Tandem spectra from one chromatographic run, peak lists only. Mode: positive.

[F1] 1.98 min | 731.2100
212.0557 50
197.0664 31
196.0603 289
194.0448 139
179.0532 90
178.0498 999
166.0500 125
150.0550 85

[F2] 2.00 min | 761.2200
226.0709 154
224.0554 170
209.0636 77
208.0603 708
196.0604 389
194.0448 189
179.0533 96
178.0498 999
166.0499 183
150.0550 83

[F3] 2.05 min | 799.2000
427.1031 211
426.1003 999
396.0901 152
246.0375 42
231.0475 429
209.9881 46
203.0525 174
191.0553 123
186.0458 47
185.0420 756

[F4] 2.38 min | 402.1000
212.0590 43
195.0481 124
194.0447 999
178.0523 83
177.0545 145
167.0554 41
166.0498 327
163.0411 46
145.0300 45
110.0604 80

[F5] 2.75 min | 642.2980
445.2068 152
428.1991 298
427.1961 999
353.1591 82
335.1486 91
325.1648 88
307.1537 175
289.1429 187
261.1527 105
207.1381 93

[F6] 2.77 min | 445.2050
428.2003 272
427.1960 999
365.0722 193
335.1551 224
325.1701 264
307.1532 436
289.1436 607
269.0489 197
261.1491 370
207.1410 412

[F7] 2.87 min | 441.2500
441.2458 999
397.1892 19
264.2056 39
263.1977 132
261.1866 54
203.0526 87
202.1093 21
201.0370 142
184.0760 51
87.0452 15

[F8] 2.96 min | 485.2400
485.2399 999
442.2501 40
441.2426 164
441.1946 21
403.0374 99
399.2352 21
186.1128 22
172.0984 76
97.9843 18
87.0446 20

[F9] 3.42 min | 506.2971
282.1779 189
281.1746 999
281.1469 52
207.1399 36
171.1185 77
147.1188 120
105.0710 30
93.0710 41
91.0551 42
79.0554 26

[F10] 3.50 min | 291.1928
202.1106 160
186.1152 670
173.1026 128
172.0967 999
167.1069 295
123.1183 162
101.0613 383
87.0446 577
84.0822 53
81.0712 144

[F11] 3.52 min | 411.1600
411.1621 999
395.0781 30
394.1620 37
393.1530 188
339.0518 136
169.0511 28
151.0397 32
135.0452 29
95.0139 33
81.0707 61

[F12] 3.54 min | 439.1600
439.1565 999
421.1536 52
353.1598 38
335.1528 30
308.6663 28
307.1596 37
289.1468 35
265.1458 110
207.1397 40
87.0454 28

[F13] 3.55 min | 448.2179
433.2065 999
380.0917 161
299.0599 203
287.0547 304
237.1515 238
217.1098 154
187.1142 168
173.0833 247
155.0702 799
133.0665 223

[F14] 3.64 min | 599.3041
599.3033 999
516.2144 47
515.2096 146
502.2388 9
501.2312 57
485.2044 7
453.0854 9
438.2603 6
437.2502 32
259.0815 15

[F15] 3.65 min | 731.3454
731.3453 999
673.8089 13
570.3050 56
569.2940 173
471.2299 56
457.2101 17
365.1099 15
259.0809 18
249.1927 13
81.0710 14

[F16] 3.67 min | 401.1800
401.1780 999
358.1975 59
357.1891 184
356.1849 423
351.1442 405
342.1761 145
324.1636 57
151.0405 118
121.0659 61
81.0712 58

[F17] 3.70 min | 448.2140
433.2065 999
381.1617 170
363.1498 162
287.0602 204
237.1487 383
187.1143 226
173.0835 194
155.0703 817
151.0409 230
135.0459 158

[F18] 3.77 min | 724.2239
516.1301 192
462.1184 211
413.0866 449
329.0644 211
315.0491 210
299.0551 435
235.1157 175
234.1122 999
176.1069 320
120.0809 187

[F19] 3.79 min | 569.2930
569.2936 999
515.0174 16
495.5728 17
472.2317 34
471.2196 135
223.8156 18
133.0659 17
123.8335 17

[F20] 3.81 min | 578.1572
414.0910 406
413.0854 436
395.0768 395
354.1696 566
329.0715 426
300.0644 328
299.0550 808
234.1121 999
176.1096 340
85.0297 338

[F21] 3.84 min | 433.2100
433.2065 363
389.1814 73
217.1072 147
173.0834 207
156.0737 85
155.0702 999
129.0563 55
127.0408 53
111.0444 148
83.0505 73

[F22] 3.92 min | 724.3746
366.2430 282
365.2319 999
292.2038 198
291.1950 711
273.1891 147
253.1474 150
151.1135 61
133.1027 180
107.0871 117
81.0711 113

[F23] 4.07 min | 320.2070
275.2050 999
147.1187 258
145.1031 307
133.1010 535
123.1183 253
119.0872 292
105.0714 350
95.0867 224
91.0556 228
81.0712 313

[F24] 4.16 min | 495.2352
383.2496 158
352.2262 197
351.2161 641
295.1899 363
278.1819 201
277.1796 989
249.1894 150
231.1778 212
137.0614 999
111.0455 143

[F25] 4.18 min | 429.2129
429.2112 553
273.2256 241
272.2218 433
211.1328 775
193.1224 496
192.1384 364
133.0649 999
105.0713 224
97.0299 200
81.0341 270

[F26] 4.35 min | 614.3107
569.2633 172
539.2894 123
468.2609 335
467.2574 999
399.1904 147
398.1868 322
333.1734 226
296.1678 479
270.1027 149
168.0867 157

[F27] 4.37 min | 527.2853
349.2370 999
275.2055 425
219.1779 275
151.1142 172
133.1032 384
119.0874 164
105.0716 218
93.0716 138
91.0549 174
81.0714 228

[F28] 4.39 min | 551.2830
551.2823 999
483.2202 16
390.2404 13
389.2292 47
331.1042 9
315.1986 10
259.0790 19
203.0558 11
185.0445 14
184.0758 17

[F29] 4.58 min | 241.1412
241.1408 999
223.1729 88
210.0638 140
209.0594 828
173.1003 159
172.0966 330
158.0833 93
95.0868 90
87.0446 289
81.0711 92

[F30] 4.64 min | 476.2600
298.1357 77
297.1330 342
279.1227 82
151.0773 36
134.0682 107
133.0648 999
129.0561 41
111.0456 37
107.0869 28
81.0348 35

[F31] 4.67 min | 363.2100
363.2139 999
347.1346 54
321.9283 30
275.2046 105
259.1730 30
184.1349 38
107.0864 39
105.0708 31
90.9781 122
81.0708 76

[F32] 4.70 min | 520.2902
444.2182 283
443.2057 999
149.0598 314
135.0807 450
133.1025 301
133.0666 388
129.0562 463
119.0871 439
111.0455 244
83.0505 194

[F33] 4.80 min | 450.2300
434.2112 276
433.2067 863
389.1873 109
358.6699 117
217.1102 149
173.0808 257
156.0759 103
156.0378 123
155.0703 999
111.0457 147

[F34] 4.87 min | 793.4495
439.1997 32
438.1966 273
437.1933 999
380.2493 34
379.2452 139
135.0804 38

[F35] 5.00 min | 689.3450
689.3480 999
466.2117 145
465.2099 370
171.1183 31
147.1184 62
145.1023 34
127.0411 31
93.0712 71
81.0710 61
79.0555 76

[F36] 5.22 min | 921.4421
921.4440 999
747.4315 141
643.2335 75
519.2922 208
469.2024 112
425.1407 171
335.2580 90
251.1291 72
91.0405 66
81.0712 84

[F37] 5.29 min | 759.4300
759.4293 309
571.4713 158
535.2870 52
465.2096 73
335.2573 54
185.0767 100
184.0733 999
124.9999 59
86.0969 110
81.0704 47

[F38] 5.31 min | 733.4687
733.4658 999
537.3182 77
521.3239 91
409.2365 52
367.2234 52
302.1814 52
301.1770 210
247.1306 50
204.1120 202
137.0593 64

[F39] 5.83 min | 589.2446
589.2442 999
531.2359 52
530.2280 108
529.2231 152
486.2370 62
485.2332 122
473.2321 22
472.2231 29
471.2166 34
85.0766 52

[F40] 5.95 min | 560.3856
516.3309 221
515.3284 504
460.2693 236
459.2658 561
404.2065 340
403.2029 999
348.1432 143
347.1402 564
292.0804 62
291.0778 290

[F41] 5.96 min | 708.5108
664.4564 268
663.4529 410
608.3939 289
607.3908 541
552.3315 250
551.3281 538
496.2689 407
495.2656 999
439.2030 521
383.1405 252

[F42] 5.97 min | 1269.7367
609.2975 31
608.2944 400
607.2914 999
548.2733 77
547.2706 224
461.2338 40
460.2257 24

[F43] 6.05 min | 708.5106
664.4563 307
663.4528 507
608.3938 316
607.3906 613
552.3314 242
551.3280 530
496.2687 386
495.2655 999
439.2029 610
383.1402 315

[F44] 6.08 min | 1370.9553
664.4568 387
663.4532 941
608.3943 213
607.3909 618
552.3319 238
551.3279 673
496.2690 284
495.2655 999
439.2025 379
383.1394 141

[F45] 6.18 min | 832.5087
523.1899 335
522.1871 999
490.1605 197
463.1689 100
462.1660 262
444.1551 119
434.1718 83
406.1769 83
335.2590 76
313.2733 105

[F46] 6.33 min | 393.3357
393.3339 226
267.1965 95
253.1792 104
239.1647 104
183.1042 116
169.0878 85
149.0253 87
127.0391 999
95.0870 122
85.1026 129

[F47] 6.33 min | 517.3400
475.3014 69
420.2452 120
419.2338 380
364.1742 255
363.1716 999
308.1176 125
307.1087 674
252.0530 75
251.0466 549
95.0867 68

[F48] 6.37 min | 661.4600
661.4634 994
607.3909 641
551.3279 999
495.2660 621
439.2030 253
405.2241 173
383.1391 112
350.2076 82
349.1984 530
345.1674 93

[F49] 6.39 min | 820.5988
509.2097 420
508.2154 282
335.2578 999
283.2635 370
158.1195 268
158.0810 448
135.1181 284
121.1028 256
109.1027 254
95.0860 376

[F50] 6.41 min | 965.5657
688.2686 411
687.2646 869
637.2428 209
327.0979 489
296.1169 203
295.1070 849
283.1450 393
279.1128 534
268.1224 238
267.1125 999

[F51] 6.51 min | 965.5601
688.2700 392
687.2649 902
637.2293 190
327.0974 592
296.1155 166
295.1075 890
283.1433 283
279.1125 406
268.1178 181
267.1125 999

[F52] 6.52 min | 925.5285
648.2396 145
647.2358 330
631.2304 160
630.2273 530
629.2234 999
605.2328 79
598.2112 113
597.1996 162
557.2087 81
556.1945 169

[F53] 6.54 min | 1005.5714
939.5949 34
938.5874 654
937.5847 999
775.5407 50
682.3585 35
681.3452 203
659.3749 149
519.3001 30
405.1432 45
85.0296 46

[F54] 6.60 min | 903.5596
860.5473 143
626.2660 132
625.2652 240
583.2496 248
582.2447 718
581.2391 999
550.2181 155
549.2123 242
522.2347 111
450.2041 151

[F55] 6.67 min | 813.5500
813.5473 999
536.3337 45
535.3293 117
520.3066 57
519.2921 205
314.2784 43
313.2731 138
151.0774 71
95.0870 84
81.0708 97

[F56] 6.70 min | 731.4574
731.4536 276
621.4803 230
620.4725 320
619.4682 770
597.4976 138
134.9819 999
109.1026 53
95.0869 161
81.0705 165
79.0552 51

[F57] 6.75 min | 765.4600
594.4685 48
593.4526 97
196.0084 20
195.0028 999
176.9946 36
95.0869 37
81.0711 34

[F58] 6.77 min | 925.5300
648.2504 107
647.2361 255
631.2271 133
630.2264 539
629.2234 999
605.2294 112
598.2166 100
597.1965 197
556.1948 178
524.1804 99

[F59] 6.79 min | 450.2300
434.2103 309
433.2064 983
433.1511 58
389.1852 75
217.1107 152
173.0809 280
156.0750 56
155.0702 999
111.0453 93
81.0711 42

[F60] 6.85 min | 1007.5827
941.6299 123
940.6042 721
939.5988 999
751.3111 42
684.3739 64
683.3734 198
659.3741 114
629.2323 43
521.3234 47
497.3165 45

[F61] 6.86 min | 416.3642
416.3645 691
205.1221 32
192.1098 46
191.1065 273
177.0909 59
164.0831 40
152.0797 135
151.0753 999
150.0675 219
122.0728 26

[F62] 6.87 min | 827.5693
827.5641 999
550.3552 52
549.3401 137
520.2960 86
519.2925 280
184.0762 65
97.0299 48
91.0402 42
85.0298 62
81.0711 61

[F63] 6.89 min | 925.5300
648.2416 134
647.2362 232
631.2246 187
630.2261 600
629.2236 999
605.2333 113
598.1985 132
597.1999 175
557.1993 174
556.1956 246

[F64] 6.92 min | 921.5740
643.2746 439
642.2822 284
625.2774 211
583.2487 339
582.2448 647
581.2392 694
569.2120 764
550.2325 214
498.2681 262
497.2547 999

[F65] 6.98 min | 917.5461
640.2495 363
639.2441 931
638.2386 198
622.2482 159
621.2325 378
593.2438 184
580.2247 344
579.2239 999
561.2131 280
533.2305 153

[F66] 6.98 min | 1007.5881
941.6335 168
940.6072 799
939.6000 999
684.3755 69
683.3635 314
659.3741 88
630.2394 74
629.2301 91
557.2068 74
556.2078 76

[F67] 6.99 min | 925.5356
648.2489 125
647.2372 233
631.2335 138
630.2261 515
629.2241 999
604.2297 108
597.2006 207
557.2117 150
556.1951 280
524.1779 108

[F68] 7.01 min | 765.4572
765.4672 22
594.4708 47
593.4557 96
571.4828 31
196.0095 33
195.0029 999
176.9951 58
109.1023 31
95.0868 34

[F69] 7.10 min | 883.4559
883.4610 999
607.2540 579
606.2429 284
605.2369 761
593.2874 84
579.2735 105
547.2337 826
329.0269 325
323.2018 138
270.9854 237

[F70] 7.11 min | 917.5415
640.2437 302
639.2440 769
638.2503 132
623.2593 92
621.2399 145
580.2258 341
579.2232 999
562.2267 85
561.2130 314
533.2292 87

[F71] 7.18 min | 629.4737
587.4406 177
586.4378 517
531.3793 182
530.3760 601
475.3163 293
474.3127 999
419.2537 87
418.2493 360
362.1880 186
165.0910 271

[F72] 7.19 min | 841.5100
841.5190 152
616.4980 419
615.4948 999
584.2625 37
579.2942 32
377.2726 72
354.2756 36
353.2726 90
262.2556 47
184.0756 34

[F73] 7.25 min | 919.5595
642.2640 442
641.2604 999
623.2647 133
609.2462 133
599.2577 156
598.2401 197
597.2438 130
285.1658 102
268.1569 130
267.1486 725

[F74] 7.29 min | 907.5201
630.2228 413
629.2200 776
628.2130 470
597.1974 247
570.2057 541
569.2023 999
553.2194 361
541.2088 172
496.1706 221
495.1642 221

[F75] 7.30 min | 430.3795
430.3797 758
226.9549 123
205.1223 133
166.0966 116
165.0909 999
164.0831 368
163.1141 54
158.9661 138
136.0898 55
90.9771 186

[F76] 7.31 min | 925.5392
648.2543 234
647.2342 342
630.2271 518
629.2238 984
573.2537 178
572.2341 405
571.2319 999
557.2006 335
556.1995 593
553.2291 194

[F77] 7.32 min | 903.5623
903.5565 448
661.3010 610
625.2647 812
624.2546 454
582.2445 606
581.2383 999
576.2676 429
575.2648 932
565.2424 595
473.2340 602

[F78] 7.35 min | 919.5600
643.1997 602
642.2669 470
641.2596 999
623.2581 79
609.2474 86
598.2562 226
581.2748 64
311.2996 330
267.1484 486
253.1366 70

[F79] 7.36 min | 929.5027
653.2075 91
652.2082 275
651.2051 499
619.1773 113
592.1868 123
591.1848 213
577.1855 134
576.1909 438
575.1879 999
574.1815 631

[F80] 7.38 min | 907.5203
630.2214 420
629.2207 787
628.2161 533
597.1966 179
571.2040 164
570.2052 549
569.2026 999
541.2080 182
496.1692 249
495.1653 261

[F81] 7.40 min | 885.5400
609.2647 169
608.2581 409
607.2531 999
606.2446 205
605.2358 216
591.2604 177
548.2355 410
547.2337 925
329.0276 189
270.9896 96

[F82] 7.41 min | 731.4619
731.4585 270
621.4795 226
620.4727 319
619.4687 707
597.4960 86
134.9817 999
109.1027 98
95.0869 119
93.0710 84
81.0712 137

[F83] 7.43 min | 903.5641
662.3202 301
661.3074 525
625.2656 439
582.2499 521
581.2392 770
576.2721 523
575.2650 999
515.2450 570
487.2575 288
473.2354 619

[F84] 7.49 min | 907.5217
630.2236 529
629.2223 999
628.2154 685
570.2047 491
569.2034 771
554.2237 313
553.2205 780
539.2414 576
496.1693 309
495.1665 342

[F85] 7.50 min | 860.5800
814.5950 33
794.6017 101
793.5984 664
792.5954 999
636.4811 41
635.4642 121
375.2576 34

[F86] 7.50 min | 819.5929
819.5948 999
803.5948 68
802.5840 253
801.5762 356
753.4578 225
583.3855 50
499.3230 126
431.2631 87
363.1984 184
158.1190 64

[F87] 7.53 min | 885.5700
609.2603 104
608.2576 440
607.2543 999
606.2437 125
605.2352 133
593.2766 215
579.2617 105
548.2384 278
547.2337 730
533.2566 234

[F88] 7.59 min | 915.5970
915.5992 999
660.3689 188
659.3578 358
607.2674 48
606.2517 91
605.2493 138
545.2256 59
497.3177 152
405.1377 63
347.0997 35

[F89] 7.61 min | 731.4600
731.4592 324
621.4800 219
620.4721 366
619.4697 752
597.4973 100
134.9818 999
109.1026 79
95.0870 150
93.0712 120
81.0713 167

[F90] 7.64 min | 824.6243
824.6214 999
500.3264 24
253.6704 15
184.0754 34

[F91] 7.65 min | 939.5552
662.2507 217
661.2512 341
631.2203 134
630.2271 557
629.2241 972
569.2032 108
558.1962 138
557.1970 509
556.1950 999
497.1822 180

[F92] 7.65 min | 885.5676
609.2717 78
608.2568 406
607.2538 999
606.2413 130
605.2351 115
579.2615 132
548.2379 374
547.2336 772
519.2473 89
329.0339 91

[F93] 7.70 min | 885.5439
608.2580 337
607.2543 999
606.2476 172
605.2386 159
579.2698 77
548.2365 264
547.2346 722
519.2452 112
329.0342 149
270.9893 74

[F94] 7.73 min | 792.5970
792.5953 999
611.4762 14
483.3201 12
482.3083 39
376.3245 15
198.9743 22
195.0057 11
184.0733 39
146.9835 15
86.0979 17

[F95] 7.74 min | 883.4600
883.4601 999
607.2487 161
606.2390 262
605.2363 834
329.0273 398
323.1957 161
289.0009 56
283.0183 64
270.9857 263
184.0761 42

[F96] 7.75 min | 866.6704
866.6689 999
800.5161 51
741.4602 24
642.5180 9
641.5112 43
617.4526 37
500.3278 24
184.0735 50
146.9817 54
86.0979 29

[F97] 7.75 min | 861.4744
861.4762 999
793.6022 72
636.4669 64
635.4640 118
606.2382 95
605.2367 344
584.2551 96
583.2517 367
329.0276 269
270.9858 201

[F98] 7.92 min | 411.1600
411.1621 999
360.8154 24
299.5200 22
216.4631 25
174.7380 21
117.7322 22

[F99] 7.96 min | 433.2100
433.2064 346
389.1803 74
217.1070 135
173.0808 216
156.0738 91
155.0702 999
129.0555 41
127.0770 42
111.0456 109
83.0504 46

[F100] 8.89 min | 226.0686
203.9408 127
186.9584 50
181.9531 119
163.9425 172
160.0984 44
159.0867 129
158.0812 999
128.9524 50
90.9771 362
86.0611 86

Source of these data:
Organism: Zea mays
Mass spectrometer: Q-Exactive
Study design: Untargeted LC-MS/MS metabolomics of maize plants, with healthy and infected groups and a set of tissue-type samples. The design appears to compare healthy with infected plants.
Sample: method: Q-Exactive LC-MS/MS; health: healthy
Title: 3D-Maize I
MassIVE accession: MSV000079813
